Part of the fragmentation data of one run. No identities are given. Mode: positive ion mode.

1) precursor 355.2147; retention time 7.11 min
105.068 / 0.69
131.088 / 0.67
134.093 / 1.00
157.103 / 0.74
160.116 / 0.45
174.127 / 0.74
174.931 / 0.52
175.130 / 0.48
223.149 / 0.47
325.243 / 0.46

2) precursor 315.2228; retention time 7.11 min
91.054 / 0.37
105.069 / 0.70
107.085 / 0.39
117.069 / 0.56
119.087 / 0.39
129.070 / 0.60
131.086 / 1.00
145.101 / 0.61
171.117 / 0.62
173.133 / 0.40

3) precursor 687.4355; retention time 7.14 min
262.919 / 0.09
309.138 / 0.09
324.040 / 0.10
352.175 / 0.09
353.168 / 0.10
355.227 / 1.00
356.228 / 0.20
359.258 / 0.10
368.166 / 0.09
487.119 / 0.11

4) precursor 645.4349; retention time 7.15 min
104.107 / 0.92
132.103 / 1.00
133.050 / 0.27
181.084 / 0.45
317.215 / 0.28
447.342 / 0.29
448.820 / 0.29
543.057 / 0.33
601.444 / 0.30
632.215 / 0.34

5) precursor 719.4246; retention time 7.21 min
164.081 / 0.07
193.084 / 0.11
213.123 / 0.15
244.110 / 0.06
245.116 / 1.00
246.121 / 0.14
353.207 / 0.13
371.182 / 0.20
371.222 / 0.70
372.221 / 0.19

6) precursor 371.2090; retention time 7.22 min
105.069 / 0.13
142.082 / 0.10
147.103 / 0.10
164.080 / 0.14
167.072 / 0.11
169.108 / 0.17
179.075 / 0.14
245.115 / 1.00
259.063 / 0.21
288.151 / 0.11

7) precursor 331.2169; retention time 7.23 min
91.055 / 0.47
105.069 / 0.47
109.065 / 0.56
117.072 / 0.69
119.086 / 0.63
129.069 / 0.55
131.085 / 1.00
143.085 / 0.73
159.119 / 0.47
189.128 / 0.50

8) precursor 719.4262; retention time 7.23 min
193.086 / 0.10
213.126 / 0.14
245.116 / 1.00
246.118 / 0.12
353.211 / 0.09
371.182 / 0.40
371.220 / 0.59
372.189 / 0.11
372.222 / 0.12
373.220 / 0.08

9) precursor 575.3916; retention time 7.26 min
169.095 / 1.00
231.094 / 0.73
249.106 / 0.63
276.051 / 0.63
301.186 / 0.67
319.325 / 0.65
420.872 / 0.65
462.404 / 0.73
468.307 / 0.68
517.360 / 0.63

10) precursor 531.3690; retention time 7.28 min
183.067 / 0.85
226.952 / 0.80
241.204 / 0.68
251.088 / 0.73
348.048 / 0.82
401.143 / 0.65
428.862 / 0.68
437.203 / 0.65
477.372 / 0.74
513.373 / 1.00

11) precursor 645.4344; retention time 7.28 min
104.106 / 1.00
132.106 / 0.28
139.073 / 0.24
178.098 / 0.23
271.198 / 0.25
365.246 / 0.27
426.269 / 0.26
499.841 / 0.30
565.208 / 0.24
643.376 / 0.39

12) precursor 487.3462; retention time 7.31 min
151.112 / 0.33
175.144 / 0.35
177.000 / 0.35
353.210 / 0.57
362.129 / 0.35
367.195 / 1.00
368.202 / 0.39
369.193 / 0.33
443.282 / 0.35
451.677 / 0.48

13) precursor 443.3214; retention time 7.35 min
90.976 / 0.40
133.095 / 0.45
167.108 / 0.44
168.118 / 0.42
194.121 / 0.46
241.928 / 0.43
292.161 / 0.46
296.887 / 0.42
322.894 / 0.43
441.231 / 1.00

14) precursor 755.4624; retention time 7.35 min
353.208 / 1.00
354.214 / 0.26
355.218 / 0.10
399.244 / 0.09
403.279 / 0.30
404.288 / 0.10
425.223 / 0.08
425.272 / 0.20
426.267 / 0.09
462.891 / 0.09

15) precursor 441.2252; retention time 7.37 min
136.990 / 0.67
137.130 / 0.82
147.039 / 0.76
162.943 / 0.86
242.885 / 0.70
258.922 / 1.00
261.175 / 0.70
264.172 / 0.79
292.232 / 0.74
326.146 / 0.70

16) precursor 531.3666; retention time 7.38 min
185.093 / 0.72
235.138 / 1.00
243.944 / 0.80
262.899 / 0.73
277.060 / 0.78
329.219 / 0.72
335.183 / 0.85
359.254 / 0.72
445.334 / 0.72
471.278 / 0.84

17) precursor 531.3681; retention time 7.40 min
123.041 / 0.97
150.064 / 0.93
220.150 / 0.81
226.962 / 0.79
264.871 / 0.84
324.144 / 0.88
331.179 / 0.96
366.864 / 1.00
392.052 / 0.94
424.484 / 0.79

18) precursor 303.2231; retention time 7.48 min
93.069 / 0.52
105.070 / 0.99
107.086 / 0.45
119.084 / 0.96
131.085 / 1.00
133.101 / 0.75
134.105 / 0.71
145.100 / 0.74
147.116 / 0.83
161.133 / 0.94

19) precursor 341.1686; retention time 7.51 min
95.084 / 0.59
105.001 / 1.00
105.069 / 0.91
114.088 / 0.56
115.055 / 0.73
131.091 / 0.66
183.037 / 0.75
193.054 / 0.88
233.082 / 0.61
253.104 / 0.58

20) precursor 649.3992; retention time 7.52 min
217.119 / 0.07
273.085 / 0.06
347.195 / 1.00
348.200 / 0.29
521.157 / 0.06
573.270 / 0.07
575.305 / 0.10
593.318 / 0.06
609.369 / 0.07
635.330 / 0.07

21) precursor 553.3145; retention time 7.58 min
119.086 / 0.57
121.063 / 0.51
171.114 / 0.51
193.103 / 0.53
195.114 / 0.70
209.134 / 0.64
211.147 / 1.00
221.132 / 0.47
237.166 / 0.77
281.117 / 0.51

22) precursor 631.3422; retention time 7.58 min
121.101 / 0.55
149.097 / 0.56
163.110 / 0.45
171.116 / 0.53
181.122 / 0.57
209.133 / 0.44
223.149 / 0.56
235.149 / 0.51
237.166 / 0.59
553.328 / 1.00

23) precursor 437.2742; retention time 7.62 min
221.113 / 0.24
222.915 / 0.15
265.072 / 0.14
278.205 / 0.16
332.198 / 0.16
349.198 / 0.50
376.198 / 0.14
385.273 / 0.23
403.282 / 1.00
404.282 / 0.48

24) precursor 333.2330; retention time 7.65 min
95.049 / 0.33
105.070 / 0.37
107.050 / 1.00
119.085 / 0.91
133.100 / 0.32
143.086 / 0.51
145.063 / 0.51
145.100 / 0.45
147.084 / 0.32
161.095 / 0.32

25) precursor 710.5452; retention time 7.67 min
129.123 / 0.07
193.083 / 0.06
207.134 / 0.07
355.224 / 1.00
356.227 / 0.30
378.335 / 0.54
379.224 / 0.35
379.340 / 0.08
380.416 / 0.06
437.873 / 0.06

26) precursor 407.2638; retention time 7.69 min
109.102 / 0.27
142.944 / 0.31
242.925 / 0.34
247.209 / 0.29
250.962 / 0.29
281.173 / 0.54
293.867 / 0.32
295.152 / 1.00
296.159 / 0.74
329.085 / 0.39

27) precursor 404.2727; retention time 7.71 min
105.069 / 0.44
109.104 / 0.52
113.098 / 0.47
129.058 / 0.55
149.025 / 0.48
161.139 / 0.46
242.929 / 0.48
281.174 / 0.62
295.122 / 0.50
295.151 / 1.00

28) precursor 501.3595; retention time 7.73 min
108.090 / 0.52
141.087 / 0.43
151.151 / 0.48
158.967 / 0.57
192.964 / 0.46
236.137 / 0.47
322.855 / 0.46
333.268 / 0.49
452.854 / 0.55
453.232 / 1.00

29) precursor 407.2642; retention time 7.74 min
139.035 / 0.56
149.021 / 0.76
153.056 / 0.71
159.117 / 0.50
184.065 / 0.48
226.910 / 0.57
281.177 / 0.92
295.149 / 1.00
297.166 / 0.54
329.194 / 0.48

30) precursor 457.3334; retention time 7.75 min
136.932 / 0.71
222.944 / 0.84
295.197 / 0.86
316.266 / 0.82
316.341 / 0.73
330.886 / 1.00
333.276 / 0.84
377.248 / 0.94
413.194 / 0.84
440.284 / 0.82

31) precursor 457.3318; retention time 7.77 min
131.003 / 0.84
185.808 / 0.71
235.092 / 0.77
249.228 / 0.67
303.199 / 0.67
327.215 / 0.81
333.174 / 1.00
355.229 / 0.70
367.875 / 0.63
387.263 / 0.67

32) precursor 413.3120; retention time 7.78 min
93.067 / 0.47
109.101 / 0.52
119.087 / 0.57
128.956 / 0.47
131.007 / 0.53
296.200 / 0.48
331.212 / 0.55
331.218 / 0.47
367.190 / 1.00
411.457 / 0.49

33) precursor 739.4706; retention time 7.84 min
107.968 / 0.14
263.923 / 0.08
288.932 / 0.08
333.278 / 0.07
362.877 / 0.07
381.242 / 1.00
382.241 / 0.09
383.241 / 0.07
723.116 / 0.08
737.492 / 0.11

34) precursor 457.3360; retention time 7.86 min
112.990 / 0.75
182.097 / 1.00
195.094 / 0.70
217.105 / 0.85
261.131 / 0.62
302.881 / 0.72
343.184 / 0.89
364.859 / 0.66
387.252 / 0.70
415.180 / 0.80

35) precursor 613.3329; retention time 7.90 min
121.102 / 0.45
170.108 / 0.35
173.129 / 0.39
189.125 / 0.37
225.168 / 0.58
277.156 / 0.40
278.168 / 0.40
479.166 / 0.42
553.330 / 1.00
554.338 / 0.41

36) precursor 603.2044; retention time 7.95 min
279.155 / 0.25
325.272 / 0.27
456.236 / 0.34
468.196 / 0.27
499.214 / 0.72
500.207 / 0.30
527.207 / 1.00
528.213 / 0.41
543.207 / 0.32
548.229 / 0.27

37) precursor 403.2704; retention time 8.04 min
123.081 / 0.09
132.085 / 0.10
232.057 / 0.10
273.146 / 0.14
274.148 / 0.12
340.354 / 0.10
363.286 / 0.12
385.271 / 1.00
386.274 / 0.30
387.286 / 0.14

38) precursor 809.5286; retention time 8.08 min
158.960 / 0.06
226.949 / 0.06
315.008 / 0.07
403.279 / 0.54
404.286 / 0.17
408.290 / 0.08
427.250 / 0.32
429.259 / 1.00
430.263 / 0.23
806.563 / 0.09

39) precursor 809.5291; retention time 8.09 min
200.954 / 0.27
226.954 / 0.37
227.967 / 0.23
403.279 / 0.74
404.284 / 0.24
427.247 / 0.54
428.248 / 0.54
429.257 / 1.00
430.264 / 0.36
431.274 / 0.20

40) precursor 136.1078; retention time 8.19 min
102.050 / 0.14
105.054 / 0.12
106.065 / 0.23
118.066 / 0.15
119.078 / 0.12
120.079 / 0.48
121.090 / 1.00
130.067 / 0.14
134.097 / 0.32
136.112 / 0.14

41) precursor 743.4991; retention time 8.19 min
158.966 / 0.13
276.909 / 0.14
293.872 / 0.13
383.255 / 1.00
384.258 / 0.51
419.177 / 0.12
427.245 / 0.12
486.835 / 0.14
499.857 / 0.12
720.124 / 0.12

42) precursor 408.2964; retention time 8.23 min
123.065 / 0.14
150.088 / 0.20
151.095 / 0.14
164.103 / 0.17
192.136 / 0.21
206.147 / 0.27
221.173 / 0.19
250.179 / 1.00
251.179 / 0.22
266.169 / 0.19

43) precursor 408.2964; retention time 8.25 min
122.059 / 0.33
136.075 / 0.28
150.088 / 0.63
164.105 / 0.23
165.113 / 0.18
178.121 / 0.58
206.148 / 0.29
227.123 / 0.15
250.179 / 1.00
266.175 / 0.36

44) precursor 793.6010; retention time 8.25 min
150.088 / 0.15
184.073 / 0.30
220.163 / 0.21
221.174 / 1.00
250.177 / 0.92
266.170 / 0.43
362.299 / 0.22
406.298 / 0.17
408.314 / 0.32
731.490 / 0.16

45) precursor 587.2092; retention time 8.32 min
136.071 / 0.19
184.073 / 0.16
203.141 / 0.17
226.958 / 0.16
267.136 / 0.17
301.213 / 0.18
343.180 / 0.18
483.215 / 0.24
527.206 / 0.20
543.233 / 1.00

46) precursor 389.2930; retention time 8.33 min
92.058 / 0.15
109.066 / 0.23
109.100 / 0.20
123.078 / 0.32
145.103 / 0.16
177.123 / 0.14
179.143 / 1.00
180.149 / 0.18
193.163 / 0.17
345.207 / 0.14

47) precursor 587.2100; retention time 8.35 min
107.966 / 0.42
162.933 / 0.36
496.182 / 0.68
500.205 / 0.38
511.211 / 0.92
527.213 / 1.00
543.237 / 0.64
544.231 / 0.74
545.236 / 0.45
583.879 / 0.37

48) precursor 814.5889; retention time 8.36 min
139.076 / 0.15
184.076 / 0.40
250.171 / 0.20
266.166 / 0.15
299.124 / 0.14
336.928 / 0.20
397.144 / 0.16
429.300 / 1.00
430.304 / 0.31
753.493 / 0.15

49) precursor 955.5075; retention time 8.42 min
127.038 / 1.00
348.888 / 0.77
440.906 / 0.72
480.927 / 0.71
481.276 / 0.71
664.813 / 0.66
681.470 / 0.71
728.830 / 0.80
820.582 / 0.68
839.145 / 0.91

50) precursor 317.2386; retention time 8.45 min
91.055 / 0.49
93.069 / 0.55
105.070 / 0.38
117.069 / 0.36
121.101 / 0.49
131.086 / 0.46
133.101 / 1.00
141.069 / 0.35
145.102 / 0.35
161.135 / 0.37

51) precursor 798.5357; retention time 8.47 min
143.087 / 0.07
145.108 / 0.07
184.073 / 1.00
185.076 / 0.16
189.077 / 0.07
213.129 / 0.07
239.183 / 0.17
434.909 / 0.07
633.458 / 0.08
780.546 / 0.08

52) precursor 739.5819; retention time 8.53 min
175.959 / 0.05
184.084 / 0.05
200.948 / 0.05
244.984 / 0.05
330.912 / 0.06
381.256 / 0.05
381.299 / 1.00
382.299 / 0.22
383.304 / 0.11
518.192 / 0.05

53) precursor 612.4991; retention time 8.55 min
125.096 / 0.28
177.165 / 0.28
200.950 / 0.30
222.232 / 0.28
226.950 / 0.31
279.148 / 0.35
297.207 / 1.00
367.173 / 0.28
382.302 / 0.32
576.378 / 0.29

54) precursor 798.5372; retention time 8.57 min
184.075 / 1.00
185.076 / 0.22
208.139 / 0.13
259.198 / 0.13
323.224 / 0.10
333.239 / 0.13
362.930 / 0.11
483.353 / 0.10
607.808 / 0.11
796.532 / 0.11

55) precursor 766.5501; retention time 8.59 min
184.075 / 1.00
185.077 / 0.22
191.150 / 0.12
265.978 / 0.10
316.980 / 0.11
323.912 / 0.10
642.813 / 0.11
643.762 / 0.11
688.760 / 0.11
730.974 / 0.10

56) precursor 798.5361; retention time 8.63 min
95.082 / 0.08
184.073 / 1.00
185.079 / 0.08
226.953 / 0.17
267.120 / 0.07
283.202 / 0.08
315.909 / 0.08
371.368 / 0.07
444.247 / 0.07
456.844 / 0.07

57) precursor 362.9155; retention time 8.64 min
122.979 / 0.27
127.042 / 0.25
149.026 / 0.50
150.025 / 0.54
158.965 / 1.00
180.141 / 0.27
226.949 / 0.51
309.739 / 0.43
361.165 / 0.28
361.246 / 0.95

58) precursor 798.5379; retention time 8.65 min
129.055 / 0.09
157.085 / 0.09
184.072 / 1.00
226.947 / 0.13
285.215 / 0.09
294.932 / 0.10
433.287 / 0.09
434.299 / 0.09
526.866 / 0.09
620.452 / 0.09

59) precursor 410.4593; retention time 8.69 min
135.121 / 0.93
144.925 / 0.75
165.004 / 0.74
186.217 / 0.81
208.948 / 0.79
214.252 / 1.00
242.289 / 1.00
245.032 / 0.72
350.167 / 0.70
351.166 / 0.82

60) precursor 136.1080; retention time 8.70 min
104.046 / 0.24
106.064 / 0.37
107.070 / 0.14
107.077 / 0.13
107.083 / 0.18
120.080 / 0.47
121.089 / 1.00
122.087 / 0.28
134.096 / 0.24
136.111 / 0.36

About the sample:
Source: Acropora yongei
Mass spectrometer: maXis
Preparation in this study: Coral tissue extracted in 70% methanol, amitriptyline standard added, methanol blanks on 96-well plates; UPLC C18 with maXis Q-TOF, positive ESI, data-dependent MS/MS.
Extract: 70% methanol
Method: C18 UPLC, positive ESI, maXis Q-TOF
Material: coral tissue extract
Project: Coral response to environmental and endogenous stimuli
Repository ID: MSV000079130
